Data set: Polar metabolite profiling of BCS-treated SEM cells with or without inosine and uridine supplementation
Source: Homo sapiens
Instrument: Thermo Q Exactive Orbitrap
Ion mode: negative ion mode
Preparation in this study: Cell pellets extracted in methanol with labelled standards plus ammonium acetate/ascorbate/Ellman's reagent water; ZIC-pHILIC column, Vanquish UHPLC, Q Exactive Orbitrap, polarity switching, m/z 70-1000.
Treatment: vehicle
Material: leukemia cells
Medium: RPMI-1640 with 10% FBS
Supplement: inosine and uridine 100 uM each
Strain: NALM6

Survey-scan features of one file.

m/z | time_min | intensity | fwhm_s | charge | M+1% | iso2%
99.056 | 9.80 | 7.8e4 | 16 | - | - | -
161.047 | 9.82 | 1.0e6 | 14 | - | - | -
133.010 | 9.82 | 4.0e5 | 12 | - | - | -
125.026 | 9.82 | 2.4e5 | 27 | - | - | -
187.026 | 9.82 | 1.9e5 | 27 | - | - | -
279.072 | 9.82 | 1.8e5 | 21 | - | - | -
407.064 | 9.82 | 1.5e5 | 23 | - | - | -
281.051 | 9.82 | 1.5e5 | 26 | - | - | -
178.008 | 9.82 | 1.4e5 | 10 | - | - | -
189.005 | 9.82 | 1.1e5 | 7 | - | - | -
436.080 | 9.82 | 1.0e5 | 20 | - | - | -
321.001 | 9.82 | 9.3e4 | 15 | - | - | -
207.031 | 9.82 | 6.8e4 | 5 | - | - | -
155.000 | 9.84 | 9.5e5 | 75 | - | - | -
273.073 | 9.84 | 4.6e5 | 15 | - | - | -
347.002 | 9.84 | 3.2e5 | 12 | - | - | -
315.017 | 9.84 | 2.8e5 | 14 | - | - | -
239.078 | 9.84 | 2.3e5 | 16 | - | - | -
373.022 | 9.84 | 2.1e5 | 15 | - | - | -
201.039 | 9.84 | 1.4e5 | 13 | - | - | -
150.981 | 9.84 | 1.0e5 | 8 | - | - | -
320.031 | 9.84 | 8.7e4 | 7 | - | - | -
464.073 | 9.84 | 7.9e4 | 7 | - | - | -
579.963 | 9.85 | 4.0e5 | 30 | - | - | -
345.058 | 9.85 | 3.0e5 | 15 | - | - | -
564.963 | 9.85 | 2.6e5 | 10 | - | - | -
359.006 | 9.85 | 2.4e5 | 10 | - | - | -
307.031 | 9.85 | 2.3e5 | 12 | - | - | -
395.063 | 9.85 | 2.2e5 | 14 | - | - | -
507.043 | 9.85 | 2.1e5 | 8 | - | - | -
579.102 | 9.85 | 1.7e5 | 13 | - | - | -
236.988 | 9.85 | 1.6e5 | 13 | - | - | -
404.028 | 9.85 | 1.1e5 | 15 | - | - | -
520.062 | 9.85 | 1.0e5 | 9 | - | - | -
365.036 | 9.87 | 1.3e6 | 13 | 1 | 15 | -
303.036 | 9.87 | 8.4e5 | 21 | - | - | -
78.959 | 9.87 | 4.4e5 | 22 | - | - | -
521.058 | 9.87 | 3.0e5 | 38 | - | - | -
259.046 | 9.87 | 2.4e5 | 23 | - | - | -
481.064 | 9.87 | 2.3e5 | 17 | - | - | -
463.053 | 9.87 | 1.8e5 | 10 | - | - | -
123.010 | 9.87 | 1.8e5 | 34 | - | - | -
325.041 | 9.87 | 1.1e5 | 10 | - | - | -
379.965 | 9.89 | 2.3e5 | 33 | - | - | -
121.031 | 9.89 | 2.2e5 | 86 | - | - | -
502.951 | 9.89 | 1.9e5 | 7 | - | - | -
229.036 | 9.89 | 1.7e5 | 23 | - | - | -
388.021 | 9.89 | 1.5e5 | 10 | - | - | -
391.089 | 9.89 | 1.4e5 | 10 | - | - | -
242.013 | 9.89 | 1.4e5 | 26 | - | - | -
199.026 | 9.89 | 1.2e5 | 8 | - | - | -
458.902 | 9.89 | 1.1e5 | 7 | - | - | -
426.980 | 9.89 | 1.0e5 | 15 | - | - | -
241.036 | 9.89 | 8.9e4 | 7 | - | - | -
323.062 | 9.91 | 1.4e6 | 35 | - | - | -
389.017 | 9.91 | 8.5e5 | 10 | 1 | 13 | -
467.085 | 9.91 | 3.8e5 | 13 | - | - | -
461.057 | 9.91 | 2.9e5 | 12 | - | - | -
289.033 | 9.91 | 2.8e5 | 13 | - | - | -
157.016 | 9.91 | 2.1e5 | 9 | - | - | -
427.042 | 9.91 | 2.0e5 | 13 | - | - | -
536.057 | 9.91 | 1.7e5 | 9 | - | - | -
326.973 | 9.91 | 1.6e5 | 12 | - | - | -
172.959 | 9.91 | 1.1e5 | 20 | - | - | -
174.965 | 9.91 | 1.1e5 | 7 | - | - | -
81.046 | 9.91 | 1.0e5 | 8 | - | - | -
343.007 | 9.91 | 1.0e5 | 7 | - | - | -
148.995 | 9.91 | 1.0e5 | 10 | - | - | -
132.976 | 9.91 | 9.6e4 | 5 | - | - | -
151.995 | 9.91 | 9.3e4 | 6 | - | - | -
321.046 | 9.93 | 1.2e6 | 14 | 1 | 15 | -
537.053 | 9.93 | 6.4e5 | 8 | 1 | 16 | -
580.955 | 9.93 | 2.5e5 | 28 | - | - | -
185.010 | 9.93 | 2.2e5 | 23 | - | - | -
257.030 | 9.93 | 1.9e5 | 14 | - | - | -
465.088 | 9.93 | 1.7e5 | 17 | - | - | -
203.068 | 9.93 | 1.5e5 | 9 | - | - | -
91.022 | 9.93 | 1.1e5 | 15 | - | - | -
421.023 | 9.93 | 1.1e5 | 5 | - | - | -
82.030 | 9.93 | 1.0e5 | 7 | - | - | -
405.068 | 9.93 | 8.8e4 | 5 | - | - | -
223.025 | 9.93 | 7.8e4 | 9 | - | - | -
273.025 | 9.95 | 4.0e5 | 21 | - | - | -
480.982 | 9.95 | 3.1e5 | 22 | - | - | -
174.014 | 9.95 | 3.0e5 | 24 | - | - | -
213.041 | 9.95 | 1.7e5 | 14 | - | - | -
198.005 | 9.95 | 1.6e5 | 35 | - | - | -
675.083 | 9.95 | 1.3e5 | 7 | - | - | -
152.990 | 9.97 | 7.0e5 | 46 | - | - | -
258.985 | 9.97 | 3.4e5 | 9 | - | - | -
229.987 | 9.97 | 2.5e5 | 17 | - | - | -
276.987 | 9.97 | 2.0e5 | 6 | - | - | -
394.991 | 9.97 | 1.8e5 | 9 | - | - | -
171.031 | 9.97 | 1.6e5 | 17 | - | - | -
250.972 | 9.97 | 1.1e5 | 10 | - | - | -
172.002 | 9.97 | 8.1e4 | 8 | - | - | -
111.030 | 9.97 | 7.3e4 | 8 | - | - | -
249.062 | 9.99 | 2.8e5 | 13 | - | - | -
263.041 | 9.99 | 2.6e5 | 10 | - | - | -
531.083 | 9.99 | 1.9e5 | 10 | - | - | -
